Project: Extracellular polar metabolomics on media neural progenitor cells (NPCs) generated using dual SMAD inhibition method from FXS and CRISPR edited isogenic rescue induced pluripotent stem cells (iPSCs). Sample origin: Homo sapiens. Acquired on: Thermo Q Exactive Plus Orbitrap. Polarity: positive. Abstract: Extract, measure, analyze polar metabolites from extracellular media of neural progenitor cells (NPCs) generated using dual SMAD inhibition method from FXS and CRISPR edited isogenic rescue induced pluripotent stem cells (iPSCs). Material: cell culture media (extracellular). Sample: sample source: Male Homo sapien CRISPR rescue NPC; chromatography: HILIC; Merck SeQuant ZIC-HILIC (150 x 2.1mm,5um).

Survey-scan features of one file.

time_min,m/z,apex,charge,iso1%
9.81,104.107,1.9e8,1,5
9.86,104.104,2.0e6,-,-
9.86,90.092,1.4e6,-,-
9.88,136.062,5.4e6,-,-
9.88,87.092,1.1e6,-,-
9.90,104.107,2.9e8,1,6
9.90,105.104,1.1e6,1,6
9.95,113.107,2.5e6,-,-
9.95,104.113,6.0e5,-,-
9.98,139.018,7.2e5,-,-
10.00,74.097,6.6e6,-,-
10.02,140.082,1.0e6,-,-
10.05,81.045,7.0e5,-,-
10.14,81.045,7.2e5,-,-
10.17,265.111,4.8e7,1,12
10.19,122.071,1.8e7,1,6
10.19,144.048,7.6e6,-,-
10.19,74.097,6.6e6,-,-
10.19,139.098,8.0e5,-,-
10.21,125.071,1.1e6,-,-
10.24,72.081,1.3e6,-,-
10.24,131.118,1.1e6,-,-
10.26,140.082,2.3e6,1,8
10.29,104.118,1.6e6,-,-
10.36,125.071,1.1e6,-,-
10.38,88.076,1.1e7,-,-
10.41,105.111,7.9e5,-,-
10.43,126.055,7.6e5,-,-
10.45,147.113,6.4e5,-,-
10.55,88.076,1.3e7,1,5
10.57,203.150,1.3e6,1,8
10.65,104.118,1.9e6,-,-
10.65,72.081,1.2e6,-,-
10.65,87.092,1.1e6,-,-
10.65,127.087,5.7e5,-,-
10.67,138.102,1.3e6,-,-
10.67,125.071,1.1e6,-,-
10.69,88.076,1.3e7,-,-
10.69,105.102,1.2e7,-,-
10.72,74.097,6.6e6,-,-
10.77,104.071,9.7e5,-,-
10.79,125.071,1.1e6,-,-
10.79,115.087,6.3e5,-,-
10.84,104.071,8.8e5,1,6
10.89,88.076,4.4e6,-,-
10.93,126.055,8.9e5,-,-
10.96,104.071,9.0e5,-,-
11.03,104.107,2.4e6,-,-
11.05,131.118,1.2e6,-,-
11.05,127.087,5.8e5,-,-
11.08,105.103,1.1e7,1,0
11.13,105.102,1.2e7,1,0
11.17,104.071,8.7e5,-,-
11.20,125.071,1.1e6,-,-
11.20,106.106,6.1e5,-,-
11.29,105.103,1.2e7,-,-
11.29,147.113,6.6e5,-,-
11.34,104.071,8.5e5,-,-
11.41,139.018,6.7e5,-,-
11.54,89.079,6.2e5,-,-
11.56,104.118,2.1e6,-,-
11.56,104.071,8.9e5,-,-
11.63,88.076,1.3e7,-,-
11.63,74.097,6.5e6,-,-
11.63,72.081,1.3e6,-,-
11.80,127.087,5.6e5,-,-
11.82,74.097,6.8e6,-,-
11.82,125.071,1.1e6,-,-
11.90,89.079,6.2e5,-,-
11.92,105.102,1.2e7,-,-
12.09,74.097,6.4e6,-,-
12.14,105.102,1.2e7,-,-
12.19,125.071,1.0e6,-,-
12.26,126.055,7.7e5,-,-
12.33,131.118,1.1e6,-,-
12.35,105.102,1.2e7,-,-
12.35,84.081,3.9e6,-,-
12.38,104.118,2.7e6,-,-
12.38,72.081,1.3e6,-,-
12.50,74.097,6.8e6,-,-
12.50,138.102,7.4e5,-,-
12.52,147.113,2.9e7,1,0
12.52,130.086,2.0e7,1,7
12.52,84.081,1.0e7,1,6
12.52,148.116,1.9e6,1,3
12.52,191.102,1.4e6,-,-
12.55,129.102,1.5e6,1,9
12.57,128.071,1.0e6,-,-
12.57,126.055,6.7e5,-,-
12.60,84.081,9.2e6,-,-
12.60,125.071,1.0e6,-,-
12.60,127.087,5.7e5,-,-
12.62,88.076,1.1e7,-,-
12.62,104.071,8.1e5,-,-
12.72,88.076,1.2e7,-,-
12.74,105.102,1.1e7,-,-
12.74,72.081,1.4e6,-,-
12.79,131.118,1.1e6,-,-
12.79,126.055,7.1e5,-,-
12.84,74.097,7.0e6,-,-
13.03,175.119,1.4e8,1,7
13.03,74.097,7.1e6,-,-
13.03,386.206,1.6e6,1,15
13.03,116.071,1.3e6,-,-
13.05,219.109,3.0e6,1,8
13.05,158.092,1.7e6,1,7
13.05,131.118,1.2e6,-,-
13.05,197.101,1.1e6,1,8
13.05,349.230,8.8e5,1,14
13.05,371.212,7.6e5,1,14
13.08,112.087,2.4e6,1,9
13.08,176.116,2.0e6,1,6
13.08,175.112,7.8e5,-,-
13.10,125.071,9.6e5,-,-
13.12,112.087,3.8e6,1,6
13.12,130.097,2.7e6,1,6
13.12,70.066,7.5e5,-,-
13.15,74.097,7.2e6,-,-
13.15,104.118,2.3e6,-,-
13.17,115.123,6.1e5,-,-
13.22,74.097,7.0e6,-,-
13.29,112.087,3.3e6,-,-
13.31,147.113,1.0e6,-,-
13.34,88.076,1.1e7,-,-
13.34,125.071,1.0e6,-,-
13.39,105.102,1.1e7,-,-
13.39,104.071,8.3e5,-,-
13.46,72.081,1.4e6,-,-
13.46,90.092,1.4e6,-,-
13.46,147.113,9.2e5,-,-
13.46,139.018,6.0e5,1,7
13.48,131.118,1.2e6,-,-
13.51,104.071,8.4e5,-,-
13.58,125.071,9.7e5,-,-
13.60,104.107,5.6e5,-,-
13.65,74.097,7.5e6,-,-
13.70,88.076,1.2e7,-,-
13.70,105.102,1.1e7,-,-
13.70,127.087,5.8e5,-,-
13.75,112.087,1.1e6,-,-
13.84,125.071,8.9e5,-,-
13.89,127.087,5.7e5,-,-
13.94,105.102,1.1e7,-,-
13.94,125.071,9.5e5,-,-
14.21,125.071,9.6e5,-,-
14.23,88.076,1.2e7,-,-
14.23,105.102,1.0e7,-,-
14.38,74.097,7.9e6,-,-
14.42,74.097,7.2e6,-,-
14.42,104.071,8.3e5,-,-
14.47,115.123,6.8e5,-,-
14.57,105.102,1.0e7,-,-
14.66,88.076,1.2e7,-,-
14.71,105.103,9.2e6,-,-
14.71,72.081,1.4e6,-,-
14.83,74.097,7.8e6,-,-
14.83,104.118,1.4e6,-,-
15.05,105.102,9.6e6,-,-
15.07,88.076,1.1e7,-,-
15.10,74.097,8.3e6,-,-
15.10,72.081,1.4e6,-,-
15.15,88.076,1.1e7,-,-
15.32,146.980,8.4e5,-,-
15.36,105.102,9.1e6,-,-
15.39,88.076,1.1e7,-,-
15.46,144.982,1.9e6,-,-
15.65,104.071,9.3e5,-,-
15.82,74.097,8.1e6,-,-
15.85,104.071,9.6e5,-,-
15.97,88.076,9.0e6,-,-
16.14,136.062,6.7e6,-,-
16.16,90.092,1.3e6,-,-
16.40,105.102,8.4e6,-,-
